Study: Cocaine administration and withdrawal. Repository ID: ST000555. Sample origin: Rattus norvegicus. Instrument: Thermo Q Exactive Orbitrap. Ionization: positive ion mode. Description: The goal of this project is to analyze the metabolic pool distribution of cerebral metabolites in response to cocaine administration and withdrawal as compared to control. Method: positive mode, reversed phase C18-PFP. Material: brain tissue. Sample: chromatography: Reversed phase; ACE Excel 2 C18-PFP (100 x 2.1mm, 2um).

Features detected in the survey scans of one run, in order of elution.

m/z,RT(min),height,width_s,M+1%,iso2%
699.3,4.51,6.6e4,2,-,-
783.8,4.51,6.5e4,5,-,-
525.3,4.51,5.7e4,3,-,-
284.1,4.51,4.9e4,3,-,-
512.5,4.51,4.3e4,4,-,-
466.6,4.51,4.0e4,2,-,-
258.0,4.51,3.8e4,3,-,-
516.1,4.51,3.8e4,3,-,-
810.9,4.51,3.5e4,2,-,-
254.4,4.51,3.2e4,3,-,-
390.4,4.51,2.8e4,3,-,-
467.4,4.51,2.7e4,2,48,-
472.0,4.51,2.7e4,1,-,-
693.4,4.51,2.6e4,2,-,-
951.5,4.51,2.5e4,3,-,-
463.2,4.51,2.4e4,3,-,-
366.9,4.51,2.4e4,2,-,-
256.9,4.51,1.1e5,3,-,-
985.9,4.51,8.2e4,2,-,-
867.6,4.51,5.9e4,4,-,-
283.3,4.51,3.4e4,5,-,-
798.6,4.51,3.3e4,3,-,-
996.5,4.51,3.0e4,3,-,-
389.3,4.51,2.8e4,5,-,-
938.4,4.51,2.7e4,5,-,-
321.2,4.51,2.5e4,2,-,-
536.2,4.51,2.4e4,3,43,-
868.3,4.52,9.4e4,5,-,-
231.2,4.52,7.9e4,2,-,-
927.2,4.52,7.7e4,3,-,-
985.0,4.52,5.7e4,3,-,-
915.8,4.52,4.8e4,5,-,-
448.7,4.52,4.7e4,2,-,-
714.0,4.52,4.3e4,2,53,-
434.5,4.52,3.6e4,1,-,-
830.1,4.52,2.9e4,2,-,-
210.2,4.53,1.2e5,2,-,-
981.5,4.53,6.1e4,3,-,-
433.2,4.53,5.7e4,2,-,-
731.4,4.53,4.4e4,2,30,-
928.6,4.53,4.3e4,2,-,-
863.3,4.53,4.1e4,2,-,-
211.2,4.53,4.1e4,3,-,-
546.7,4.53,3.8e4,2,-,-
538.3,4.53,3.6e4,2,-,-
268.0,4.53,3.6e4,4,-,-
533.7,4.53,2.9e4,3,-,-
232.1,4.53,2.7e4,5,-,-
340.1,4.53,2.7e4,2,-,-
952.3,4.53,2.4e4,5,-,-
817.4,4.53,8.7e4,3,-,-
551.2,4.53,5.7e4,3,-,-
542.6,4.53,4.1e4,3,55,-
728.6,4.53,3.8e4,2,-,-
930.6,4.53,3.0e4,5,-,-
904.2,4.53,3.0e4,3,-,-
898.6,4.53,2.7e4,2,-,-
861.2,4.54,5.3e4,3,-,-
930.1,4.54,5.0e4,3,-,-
918.3,4.54,4.5e4,3,-,-
548.8,4.54,4.1e4,3,-,-
820.7,4.54,3.8e4,3,-,-
563.4,4.54,3.5e4,2,-,-
915.2,4.54,3.5e4,3,84,-
763.2,4.54,2.6e4,7,-,-
971.4,4.54,2.4e4,2,-,-
926.4,4.55,9.8e4,4,-,-
198.1,4.55,5.3e4,10,-,-
850.3,4.55,5.0e4,2,-,-
544.8,4.55,4.3e4,2,-,-
558.2,4.55,4.0e4,2,36,-
871.0,4.55,3.8e4,6,88,-
562.6,4.55,3.8e4,3,-,-
553.4,4.55,2.8e4,3,-,-
194.1,4.55,2.5e4,6,-,-
573.1,4.55,7.7e4,2,25,-
810.4,4.55,5.7e4,2,50,-
830.8,4.55,4.4e4,2,-,-
560.1,4.55,4.4e4,3,-,-
569.1,4.55,3.5e4,3,-,-
564.5,4.55,3.4e4,3,-,-
853.1,4.55,3.1e4,5,-,-
761.2,4.55,2.4e4,2,-,-
972.8,4.56,5.8e4,3,-,-
330.9,4.56,5.6e4,2,-,-
772.0,4.56,4.1e4,5,-,-
918.7,4.56,3.1e4,4,-,-
332.1,4.56,3.0e4,4,-,-
314.2,4.56,2.8e4,3,-,-
757.9,4.56,2.5e4,3,-,-
584.2,4.57,7.1e4,2,-,-
984.0,4.57,6.7e4,5,-,-
585.4,4.57,4.7e4,2,-,-
575.4,4.57,3.9e4,1,-,-
567.1,4.57,3.8e4,3,-,-
867.1,4.57,3.2e4,4,-,-
261.2,4.57,2.9e4,3,-,-
239.1,4.57,2.7e4,3,-,-
192.2,4.58,1.1e5,2,-,-
927.7,4.58,6.7e4,4,-,-
586.5,4.58,3.5e4,1,38,-
579.7,4.58,3.1e4,3,-,-
593.3,4.58,2.8e4,2,-,-
759.1,4.58,2.5e4,3,-,-
920.7,4.58,1.1e5,3,15,-
922.8,4.58,6.9e4,2,57,-
582.6,4.58,3.4e4,2,-,-
193.2,4.58,2.9e4,4,-,-
879.0,4.59,4.6e4,3,-,-
863.3,4.60,4.1e4,4,-,-
606.2,4.60,2.9e4,5,-,-
866.2,4.60,2.8e4,3,-,-
165.1,4.60,2.8e4,2,-,-
219.1,4.60,2.4e4,5,-,-
206.6,4.61,3.7e4,3,-,-
885.8,4.61,3.4e4,3,-,-
994.6,4.61,3.4e4,7,-,-
623.7,4.61,2.8e4,1,-,-
628.3,4.61,2.5e4,2,-,-
497.6,4.61,2.4e4,4,-,-
811.8,4.61,4.2e4,3,-,-
497.8,4.62,2.4e4,3,-,-
317.3,4.63,3.7e4,2,-,-
928.9,4.63,3.0e4,7,-,-
223.1,4.64,1.0e5,2,-,-
95.2,4.64,7.2e4,9,-,-
168.2,4.64,3.2e4,5,-,-
921.0,4.64,3.0e4,2,-,-
508.4,4.64,2.4e4,3,-,-
515.6,4.65,3.1e4,1,-,-
984.3,4.65,5.5e4,2,-,-
204.9,4.66,4.0e4,1,-,-
533.2,4.66,3.9e4,4,-,-
550.4,4.67,3.0e4,4,-,-
566.3,4.69,2.8e4,3,-,-
227.2,4.69,2.4e4,4,-,-
575.1,4.69,2.7e4,3,53,-
153.2,4.69,2.4e4,7,-,-
206.5,4.70,3.3e4,2,-,-
894.7,4.71,6.1e4,5,-,-
605.2,4.72,3.1e4,2,-,-
242.2,4.72,3.0e4,3,-,-
986.6,4.73,4.8e4,3,-,-
270.7,4.73,3.8e4,3,-,-
175.2,4.73,3.0e4,6,-,-
806.6,4.73,6.9e4,4,-,-
782.1,4.73,3.1e4,3,-,-
610.4,4.73,3.0e4,2,-,-
923.9,4.74,2.9e4,4,-,-
180.2,4.75,5.9e4,6,-,-
150.2,4.75,3.2e4,6,-,-
174.9,4.75,2.7e4,6,-,-
198.8,4.76,1.0e5,16,21,-
204.5,4.76,4.8e4,9,-,-
172.9,4.76,4.5e4,6,-,-
961.9,4.77,1.1e5,5,-,-
379.3,4.77,5.5e4,2,-,-
401.5,4.77,2.5e4,2,-,-
195.1,4.78,3.6e4,7,-,-
94.2,4.78,2.5e4,5,-,-
228.3,4.80,4.1e4,2,27,-
244.2,4.80,8.8e4,3,24,10
903.0,4.83,9.9e4,3,-,-
920.4,4.83,6.1e4,2,-,-
300.3,4.83,3.1e4,3,-,-
950.2,4.84,7.7e4,5,-,-
918.9,4.84,7.1e4,3,-,-
927.3,4.84,4.6e4,6,-,-
870.9,4.84,3.1e4,2,-,-
917.1,4.84,1.2e5,2,-,-
837.8,4.84,1.2e5,3,-,-
924.1,4.84,1.1e5,4,-,-
896.0,4.84,1.0e5,2,-,-
928.3,4.84,1.0e5,3,-,-
859.7,4.84,7.0e4,4,-,-
801.0,4.84,6.5e4,3,-,-
849.6,4.84,5.9e4,2,-,-
829.2,4.84,5.7e4,1,-,-
923.8,4.85,1.1e5,4,-,-
984.8,4.85,7.3e4,4,-,-
948.2,4.85,6.5e4,5,-,-
945.8,4.86,1.0e5,3,-,-
920.5,4.86,7.3e4,2,-,-
943.4,4.86,6.4e4,2,-,-
998.2,4.87,9.9e4,1,-,-
763.8,4.87,7.2e4,3,-,-
843.6,4.87,6.7e4,2,-,-
832.4,4.87,6.6e4,3,-,-
885.7,4.87,6.5e4,4,-,-
888.6,4.87,1.1e5,4,-,-
879.5,4.87,9.3e4,5,-,-
932.7,4.87,8.6e4,2,-,-
825.9,4.87,6.5e4,2,-,-
784.5,4.87,3.5e4,2,-,-
901.2,4.88,8.9e4,6,-,-
853.4,4.88,8.2e4,2,-,-
872.9,4.88,5.4e4,2,-,-
743.8,4.88,5.2e4,2,-,-
498.0,4.88,3.3e4,2,-,-
954.6,4.89,1.2e5,3,-,-
